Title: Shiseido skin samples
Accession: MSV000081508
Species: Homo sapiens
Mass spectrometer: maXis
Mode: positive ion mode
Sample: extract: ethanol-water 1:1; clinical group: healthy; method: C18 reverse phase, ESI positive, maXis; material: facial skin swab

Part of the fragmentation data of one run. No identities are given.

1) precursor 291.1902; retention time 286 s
1) {273.1892, 100}
2) {274.9016, 33}
3) {223.1318, 32}
4) {269.9306, 29}
5) {156.9955, 26}
6) {273.2903, 24}
7) {114.0891, 22}
8) {224.8689, 21}
9) {256.9670, 17}
10) {257.1875, 17}

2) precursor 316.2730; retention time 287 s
1) {280.2650, 100}
2) {281.2643, 38}
3) {298.2747, 32}
4) {250.2578, 20}
5) {290.8893, 9}
6) {260.1314, 8}
7) {278.2431, 8}
8) {259.1657, 7}
9) {308.8971, 7}
10) {149.0613, 7}

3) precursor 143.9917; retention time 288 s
1) {102.0153, 100}
2) {126.9287, 97}
3) {125.9808, 69}
4) {138.9908, 64}
5) {122.0202, 63}
6) {143.9955, 59}
7) {88.0202, 43}
8) {92.8910, 24}
9) {84.9684, 14}

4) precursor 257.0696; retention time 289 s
1) {113.1327, 100}
2) {240.1207, 93}
3) {238.1908, 89}
4) {232.9665, 66}

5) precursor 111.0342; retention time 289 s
1) {99.5293, 100}
2) {108.5362, 25}
3) {88.0211, 22}
4) {96.0090, 21}

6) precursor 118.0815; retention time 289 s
1) {99.9524, 100}

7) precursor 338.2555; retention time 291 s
1) {286.8699, 100}
2) {83.0845, 69}
3) {242.9233, 68}
4) {272.1548, 66}
5) {336.2394, 61}
6) {140.0410, 60}
7) {308.8995, 56}
8) {188.9716, 53}
9) {236.8525, 46}
10) {322.2057, 45}

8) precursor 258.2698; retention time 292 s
1) {180.0548, 100}
2) {124.0572, 81}
3) {93.0776, 77}
4) {113.9805, 46}
5) {250.9184, 23}
6) {87.0871, 16}
7) {163.8438, 16}
8) {213.9363, 11}

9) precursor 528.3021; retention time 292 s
1) {103.0769, 100}
2) {117.0912, 67}
3) {147.1010, 55}
4) {177.1127, 42}
5) {329.8261, 37}
6) {191.1283, 33}
7) {250.9284, 28}
8) {489.4858, 27}
9) {526.3276, 27}
10) {153.0201, 26}

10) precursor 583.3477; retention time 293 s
1) {103.0743, 100}
2) {117.0886, 70}
3) {133.0871, 68}
4) {581.3314, 66}
5) {285.1766, 61}
6) {521.3133, 49}
7) {123.0431, 48}
8) {449.3720, 47}
9) {147.1052, 47}
10) {183.0717, 46}

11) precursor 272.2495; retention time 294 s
1) {254.2484, 100}
2) {255.2546, 29}
3) {206.0287, 8}
4) {109.0998, 7}
5) {224.2307, 7}
6) {176.1152, 7}
7) {219.1214, 7}
8) {252.9347, 6}
9) {215.1157, 2}
10) {256.7716, 2}

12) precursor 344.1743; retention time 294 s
1) {162.0186, 100}
2) {98.9817, 14}
3) {95.0842, 11}
4) {110.0983, 11}
5) {337.0369, 10}
6) {163.0133, 10}
7) {158.0691, 9}
8) {195.0579, 8}
9) {256.8696, 8}
10) {164.0153, 8}

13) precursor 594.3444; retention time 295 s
1) {133.0832, 100}
2) {103.0742, 65}
3) {591.3619, 65}
4) {392.8503, 55}
5) {117.0886, 49}
6) {89.0572, 49}
7) {331.2248, 43}
8) {592.3771, 42}
9) {366.2318, 40}
10) {435.2607, 39}

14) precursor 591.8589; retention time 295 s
1) {133.0848, 100}
2) {103.0743, 69}
3) {131.1073, 55}
4) {117.0894, 45}
5) {102.0667, 43}
6) {239.1493, 41}
7) {351.2451, 40}
8) {589.9166, 37}
9) {353.2363, 36}
10) {464.2913, 35}

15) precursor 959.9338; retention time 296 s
1) {177.1120, 100}
2) {417.2010, 75}
3) {634.0353, 74}
4) {268.1466, 72}
5) {117.0932, 71}
6) {589.3638, 68}
7) {572.6997, 66}
8) {601.7099, 60}
9) {206.8699, 59}
10) {489.3092, 56}

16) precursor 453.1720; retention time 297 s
1) {451.2569, 100}
2) {96.0428, 98}
3) {451.1857, 89}
4) {101.0612, 88}
5) {165.1280, 74}
6) {297.1320, 73}
7) {233.1290, 72}
8) {293.8270, 71}
9) {394.8410, 69}
10) {260.0458, 68}

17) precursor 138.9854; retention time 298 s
1) {102.9673, 100}
2) {120.9793, 67}
3) {84.9597, 54}
4) {84.9866, 30}
5) {86.9554, 23}

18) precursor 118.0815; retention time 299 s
1) {118.0851, 100}
2) {100.0238, 17}

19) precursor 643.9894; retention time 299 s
1) {89.0581, 100}
2) {422.8648, 80}
3) {599.2670, 69}
4) {95.0857, 66}
5) {373.9055, 66}
6) {415.2400, 63}
7) {619.1635, 63}
8) {218.1320, 62}
9) {527.9307, 61}
10) {250.1230, 60}

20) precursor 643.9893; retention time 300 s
1) {133.0832, 100}
2) {374.8444, 68}
3) {124.0774, 66}
4) {363.7824, 63}
5) {117.0892, 60}
6) {623.8250, 59}
7) {152.0935, 58}
8) {387.1856, 58}
9) {404.3894, 56}
10) {409.3073, 54}

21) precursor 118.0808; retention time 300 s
1) {79.2955, 100}

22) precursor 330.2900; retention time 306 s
1) {294.2771, 100}
2) {312.2910, 39}
3) {330.2946, 28}
4) {295.2813, 17}
5) {206.8746, 13}
6) {278.9494, 12}
7) {268.1009, 12}
8) {236.9102, 11}
9) {274.2487, 11}
10) {295.3058, 11}

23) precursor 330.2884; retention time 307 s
1) {294.2838, 100}
2) {295.2805, 36}
3) {312.2952, 36}
4) {313.2013, 21}
5) {294.9130, 15}
6) {237.8601, 14}
7) {264.2697, 14}
8) {252.1415, 13}
9) {292.2598, 12}
10) {312.9305, 12}

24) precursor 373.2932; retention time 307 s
1) {254.2468, 100}
2) {255.2493, 14}
3) {313.2149, 2}

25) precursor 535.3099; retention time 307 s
1) {133.0855, 100}
2) {177.1114, 86}
3) {89.0571, 78}
4) {113.0561, 54}
5) {533.3496, 54}
6) {533.3057, 53}
7) {102.0695, 31}
8) {415.2549, 31}
9) {393.0915, 26}
10) {155.0961, 24}

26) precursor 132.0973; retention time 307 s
1) {86.0943, 100}
2) {113.9615, 64}
3) {100.0287, 62}
4) {114.9686, 29}

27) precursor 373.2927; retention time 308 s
1) {254.2468, 100}
2) {255.2506, 17}

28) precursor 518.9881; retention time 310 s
1) {507.4957, 100}
2) {498.4883, 50}
3) {432.9154, 28}
4) {474.2008, 28}
5) {195.1092, 24}
6) {422.8553, 23}
7) {133.0907, 22}
8) {236.9645, 22}
9) {508.0079, 21}
10) {462.3347, 21}

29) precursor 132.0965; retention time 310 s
1) {86.0975, 100}

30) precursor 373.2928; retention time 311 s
1) {254.2453, 100}
2) {102.0266, 12}
3) {329.9827, 12}
4) {255.2502, 11}
5) {196.0732, 10}
6) {253.2133, 10}
7) {197.0776, 9}
8) {275.8459, 9}
9) {254.2101, 8}
10) {147.0631, 8}
